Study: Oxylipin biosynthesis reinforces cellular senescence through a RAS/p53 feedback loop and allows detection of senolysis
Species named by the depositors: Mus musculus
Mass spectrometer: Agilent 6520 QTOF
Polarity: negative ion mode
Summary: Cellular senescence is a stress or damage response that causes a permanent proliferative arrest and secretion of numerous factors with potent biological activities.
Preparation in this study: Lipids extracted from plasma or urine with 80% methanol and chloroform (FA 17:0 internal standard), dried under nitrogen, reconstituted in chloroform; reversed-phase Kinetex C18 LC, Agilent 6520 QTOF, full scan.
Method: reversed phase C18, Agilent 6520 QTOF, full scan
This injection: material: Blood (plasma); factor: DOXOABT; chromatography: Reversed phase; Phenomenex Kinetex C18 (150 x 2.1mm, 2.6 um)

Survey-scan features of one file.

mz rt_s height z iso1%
811.673 1367 3.9e3 - -
534.458 1368 1.1e4 - -
381.335 1369 7.7e3 1 29
256.236 1370 1.9e5 1 11
637.469 1370 2.0e4 - -
391.208 1370 9.8e3 - -
139.076 1372 3.5e3 - -
615.449 1373 4.6e3 - -
255.233 1374 1.2e6 - -
613.541 1379 1.2e5 1 40
559.470 1381 4.4e3 1 44
389.296 1385 4.7e3 - -
519.320 1386 4.0e3 - -
384.935 1388 1.6e4 - -
520.910 1388 7.9e3 - -
204.970 1388 7.8e3 - -
248.960 1391 6.7e4 - -
389.301 1391 3.9e3 - -
154.973 1392 4.3e4 - -
281.248 1401 1.4e5 1 19
639.555 1403 2.0e4 1 42
519.314 1403 7.2e3 1 38
363.252 1403 6.6e3 - -
185.190 1403 5.9e3 - -
249.963 1403 3.4e3 - -
396.280 1413 4.1e3 - -
393.278 1416 5.0e4 - -
1035.992 1416 8.8e3 - -
716.612 1416 4.2e3 - -
284.267 1417 1.2e4 - -
115.040 1417 3.7e3 - -
723.595 1418 1.3e4 - -
417.321 1419 3.6e6 1 26
403.307 1419 1.7e4 - -
394.280 1419 1.1e4 - -
229.176 1419 3.9e3 - -
199.168 1420 5.5e3 - -
724.597 1421 6.5e3 - -
420.331 1422 2.1e4 - -
395.276 1422 1.7e4 - -
377.306 1422 1.2e4 - -
715.608 1422 8.7e3 - -
404.310 1422 5.0e3 - -
283.264 1423 6.1e4 - -
101.061 1426 7.1e3 - -
110.984 1427 1.1e4 - -
99.045 1427 4.6e3 - -
627.552 1428 6.8e3 - -
419.328 1431 1.5e5 - -
628.558 1431 3.6e3 - -
473.292 1437 3.6e3 - -
1034.991 1443 4.9e4 - -
141.017 1443 7.8e3 - -
269.248 1447 4.2e4 1 21
555.326 1452 6.3e3 - -
557.322 1452 4.8e3 1 39
1035.992 1458 9.8e3 1 18
711.290 1461 1.0e4 1 45
517.298 1474 5.1e3 1 41
1033.988 1479 2.3e5 - -
417.322 1491 2.4e4 - -
389.306 1506 7.0e3 - -
423.381 1518 4.1e3 - -
431.339 1519 7.5e3 - -
384.935 1537 8.3e3 - -
325.251 1541 6.5e3 - -
365.267 1543 2.4e4 1 22
419.239 1543 7.3e3 - -
671.496 1546 3.5e3 - -
204.970 1549 4.5e3 - -
895.764 1549 4.4e3 - -
285.270 1550 3.0e4 - -
114.991 1550 3.4e3 - -
589.518 1551 2.3e4 - -
591.520 1551 3.4e3 - -
1035.992 1552 1.1e4 - -
567.534 1552 5.8e3 - -
590.521 1554 8.7e3 - -
283.264 1555 1.3e6 - -
487.398 1555 5.2e3 1 41
286.273 1555 3.6e3 - -
284.268 1558 2.6e5 - -
1033.988 1561 2.4e5 1 22
285.032 1576 3.5e3 - -
459.327 1578 5.8e3 1 38
427.217 1584 5.8e3 - -
655.422 1585 1.2e4 1 51
359.153 1586 8.4e3 - -
443.248 1588 1.7e4 1 33
389.304 1588 6.3e3 - -
431.140 1590 1.1e4 - -
679.317 1594 2.1e4 1 39
445.249 1594 3.8e3 - -
127.073 1595 3.4e3 - -
213.149 1600 3.7e3 - -
199.167 1600 3.5e3 - -
205.159 1605 5.5e3 - -
446.357 1607 2.6e4 - -
447.359 1613 5.2e3 - -
445.353 1619 8.8e4 - -
